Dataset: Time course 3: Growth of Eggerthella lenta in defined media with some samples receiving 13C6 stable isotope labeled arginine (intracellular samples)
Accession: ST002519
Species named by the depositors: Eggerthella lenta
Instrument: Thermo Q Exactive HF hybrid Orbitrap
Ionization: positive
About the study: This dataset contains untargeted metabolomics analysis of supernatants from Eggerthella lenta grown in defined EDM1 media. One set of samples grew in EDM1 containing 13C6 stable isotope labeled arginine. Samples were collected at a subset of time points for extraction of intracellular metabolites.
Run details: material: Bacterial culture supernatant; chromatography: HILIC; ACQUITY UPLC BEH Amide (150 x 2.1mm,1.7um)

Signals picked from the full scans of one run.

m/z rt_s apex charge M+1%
213.974 171 5.8e4 - -
184.989 172 1.0e5 - -
74.094 172 7.2e4 - -
177.980 172 5.0e4 - -
438.379 172 4.4e4 - -
77.039 173 5.5e5 - -
215.105 173 1.0e5 - -
209.946 173 6.2e4 - -
214.143 173 1.6e5 - -
201.976 173 5.0e4 - -
214.057 174 7.7e4 - -
214.033 175 3.1e5 - -
214.150 175 2.0e5 - -
214.972 175 1.5e5 - -
213.213 175 1.4e5 - -
214.127 175 7.6e4 - -
217.098 175 7.2e4 - -
196.119 175 6.3e4 - -
258.886 175 5.1e4 - -
159.027 175 4.6e4 - -
218.212 176 1.3e5 - -
183.985 176 9.4e4 - -
277.860 176 6.4e4 - -
213.974 176 5.9e4 - -
196.187 178 6.7e4 - -
183.002 178 5.7e4 - -
432.238 178 5.2e4 - -
184.181 178 5.1e4 - -
248.863 178 5.0e4 - -
206.067 178 4.4e4 - -
165.139 178 4.3e4 - -
72.081 178 7.7e5 - -
214.070 178 3.1e5 - -
214.030 178 2.6e5 - -
182.998 178 8.5e4 - -
196.152 178 8.4e4 - -
182.969 178 7.0e4 - -
96.961 179 1.4e5 - -
115.964 179 1.0e5 - -
213.207 179 6.9e4 - -
214.204 179 5.9e4 - -
78.042 179 5.3e4 - -
215.105 179 1.0e5 - -
231.130 179 6.0e4 - -
194.118 179 4.5e4 - -
214.147 180 2.7e5 - -
144.989 180 9.3e4 - -
198.196 180 8.8e4 - -
197.168 180 8.5e4 - -
141.990 180 6.7e4 - -
394.353 180 4.5e4 - -
371.316 180 4.5e4 - -
125.108 180 3.5e5 1 9
198.177 180 2.7e5 - -
214.063 180 1.2e5 - -
214.119 180 1.1e5 - -
271.275 180 9.2e4 - -
197.168 180 8.9e4 - -
182.973 180 7.9e4 - -
121.040 180 7.8e4 - -
93.074 180 7.3e4 - -
140.967 180 5.8e4 - -
355.877 180 5.8e4 - -
337.121 180 4.4e4 - -
230.248 180 4.3e4 - -
99.014 181 6.4e4 - -
196.152 181 5.9e4 - -
214.151 182 1.4e5 - -
146.118 182 7.4e4 - -
201.976 182 5.4e4 - -
184.540 182 5.0e4 - -
141.953 183 1.9e5 - -
83.060 183 1.5e5 - -
287.015 183 1.1e5 - -
196.119 183 7.6e4 - -
140.966 183 4.3e4 - -
99.013 183 6.7e4 - -
192.069 184 1.0e5 - -
182.940 184 5.4e4 - -
60.045 185 4.8e5 - -
214.144 185 1.5e5 - -
77.039 186 6.2e5 - -
214.129 186 5.8e4 - -
214.053 186 5.6e4 - -
193.143 186 4.6e4 - -
196.162 186 2.0e5 - -
215.105 186 8.9e4 - -
198.196 186 7.9e4 - -
144.977 186 6.4e4 - -
214.122 187 1.0e5 - -
237.232 187 5.4e4 - -
98.961 187 2.6e5 - -
214.116 188 1.3e5 - -
196.153 188 8.0e4 - -
119.975 188 4.5e4 - -
196.181 189 2.2e5 - -
197.168 189 8.5e4 - -
214.204 189 5.0e4 - -
96.961 189 1.5e5 - -
196.118 189 6.6e4 - -
164.107 189 5.8e4 - -
99.969 189 5.3e4 - -
434.822 189 4.6e4 - -
202.090 190 1.0e5 - -
302.269 190 9.0e4 - -
223.054 190 7.7e4 - -
304.285 190 6.9e4 - -
99.013 190 5.4e4 - -
200.075 190 4.5e4 - -
214.030 190 2.8e5 - -
309.895 191 4.4e4 - -
213.213 193 1.2e5 - -
118.068 193 6.1e4 - -
78.042 193 5.0e4 - -
182.940 193 4.7e4 - -
214.034 193 2.6e5 - -
183.985 193 1.5e5 - -
214.151 193 1.5e5 1 25
144.976 193 8.4e4 - -
182.970 193 5.8e4 - -
214.133 193 5.3e4 - -
438.379 193 4.5e4 - -
217.098 194 5.5e4 - -
230.248 194 5.1e4 - -
196.156 195 9.3e4 - -
140.967 195 6.9e4 - -
233.122 195 5.4e4 - -
239.149 195 5.9e4 - -
112.112 196 1.0e5 - -
197.168 196 9.6e4 - -
198.174 196 6.3e4 - -
170.097 196 9.7e4 - -
198.177 197 3.3e5 - -
196.159 197 2.8e5 - -
214.057 197 7.4e4 - -
214.126 197 7.3e4 - -
338.342 197 5.7e4 - -
72.081 198 7.8e5 - -
77.039 198 6.4e5 - -
96.961 198 1.1e5 - -
228.232 198 7.1e4 - -
110.522 198 6.1e4 - -
99.969 198 4.8e4 - -
343.212 198 4.7e4 - -
237.233 198 4.5e4 - -
214.147 198 3.0e5 - -
141.952 198 1.8e5 - -
214.064 198 1.3e5 - -
152.071 198 9.0e4 - -
214.119 198 8.4e4 - -
220.118 198 8.4e4 - -
99.014 198 7.6e4 - -
141.989 198 6.7e4 - -
277.860 198 4.8e4 - -
101.079 199 1.5e5 - -
141.929 199 5.1e4 - -
213.974 199 4.6e4 - -
196.153 199 5.6e4 - -
214.051 199 5.4e4 - -
217.098 200 6.2e4 - -
99.014 200 5.7e4 - -
233.122 200 5.0e4 - -
221.994 200 4.5e4 - -
214.060 201 7.5e4 - -
74.094 201 6.9e4 - -
146.097 201 4.4e4 - -
194.118 202 4.3e4 - -
237.006 202 1.2e5 - -
140.967 202 5.8e4 - -
214.031 203 2.6e5 - -
214.071 204 2.7e5 - -
214.059 204 8.6e4 - -
72.081 206 6.8e5 - -
214.032 206 2.9e5 1 12
214.143 206 1.4e5 - -
196.119 206 6.5e4 - -
182.939 206 5.5e4 - -
102.128 207 6.7e5 - -
215.105 207 1.2e5 - -
141.927 207 6.3e4 - -
157.097 207 5.5e4 - -
84.045 207 5.1e4 - -
233.122 207 4.9e4 - -
142.004 208 1.5e5 - -
214.123 208 6.6e4 - -
182.978 208 1.7e5 - -
214.064 208 1.1e5 - -
144.977 208 5.8e4 - -
99.014 209 7.1e4 - -
219.048 210 4.9e4 - -
99.969 210 4.8e4 - -
213.968 210 4.7e4 - -
140.967 210 4.3e4 - -
96.961 210 1.2e5 - -
215.105 210 9.4e4 - -
103.131 210 6.4e4 - -
198.174 210 6.0e4 - -
141.947 210 5.9e4 - -
137.108 210 5.6e4 - -
159.027 210 5.0e4 - -
